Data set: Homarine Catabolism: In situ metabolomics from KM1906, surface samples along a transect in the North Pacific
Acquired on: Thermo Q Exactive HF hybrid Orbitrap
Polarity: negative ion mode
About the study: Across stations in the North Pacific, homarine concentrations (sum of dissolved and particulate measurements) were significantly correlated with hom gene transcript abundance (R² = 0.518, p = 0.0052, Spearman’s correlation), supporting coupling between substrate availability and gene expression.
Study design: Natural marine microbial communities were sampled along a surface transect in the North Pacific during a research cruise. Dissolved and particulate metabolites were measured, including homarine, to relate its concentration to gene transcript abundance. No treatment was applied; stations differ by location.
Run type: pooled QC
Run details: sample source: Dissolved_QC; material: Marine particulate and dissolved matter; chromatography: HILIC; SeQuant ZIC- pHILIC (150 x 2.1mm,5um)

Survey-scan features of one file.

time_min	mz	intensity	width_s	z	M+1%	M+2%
0.05	212.075	4.0e8	4	1	11	4
0.05	210.059	4.6e7	4	1	11	-
0.05	226.054	4.9e6	4	1	11	-
0.05	182.028	4.2e6	4	-	-	-
0.05	141.001	4.1e6	4	1	8	-
0.05	228.070	1.8e6	4	-	-	-
0.05	244.065	6.9e5	4	-	-	-
0.05	208.044	4.7e5	4	-	-	-
0.05	242.049	3.3e5	4	-	-	-
0.06	184.007	2.5e6	5	1	11	-
0.09	283.265	1.4e7	4	-	-	-
0.09	255.233	9.3e6	4	-	-	-
0.09	85.028	2.7e6	4	-	-	-
0.09	72.992	2.3e6	4	-	-	-
0.09	96.959	1.3e6	4	-	-	-
0.09	117.018	3.7e5	9	-	-	-
0.09	87.008	2.9e5	7	-	-	-
0.11	61.987	1.8e7	9	-	-	-
0.11	85.998	1.5e7	7	-	-	-
0.11	80.964	1.4e6	14	-	-	-
0.11	100.985	3.7e5	4	-	-	-
0.12	235.953	4.3e5	24	-	-	-
0.14	146.965	8.6e5	6	-	-	-
0.15	88.039	8.2e5	5	-	-	-
0.33	75.008	4.8e5	114	-	-	-
0.33	96.976	4.1e5	8	-	-	-
0.41	106.040	2.1e6	4	1	6	-
0.41	83.024	9.6e5	4	-	-	-
0.41	107.035	4.4e5	4	-	-	-
0.41	109.040	3.9e5	4	-	-	-
0.41	91.029	3.1e5	4	-	-	-
0.41	132.056	3.0e5	5	-	-	-
0.41	82.040	2.8e5	4	-	-	-
0.59	96.976	4.4e5	20	-	-	-
0.66	106.040	1.8e6	6	-	-	-
0.72	96.976	3.8e5	5	-	-	-
0.73	83.024	8.6e5	6	-	-	-
0.73	109.040	3.7e5	6	-	-	-
0.73	107.035	3.2e5	6	-	-	-
0.78	95.979	6.8e5	22	-	-	-
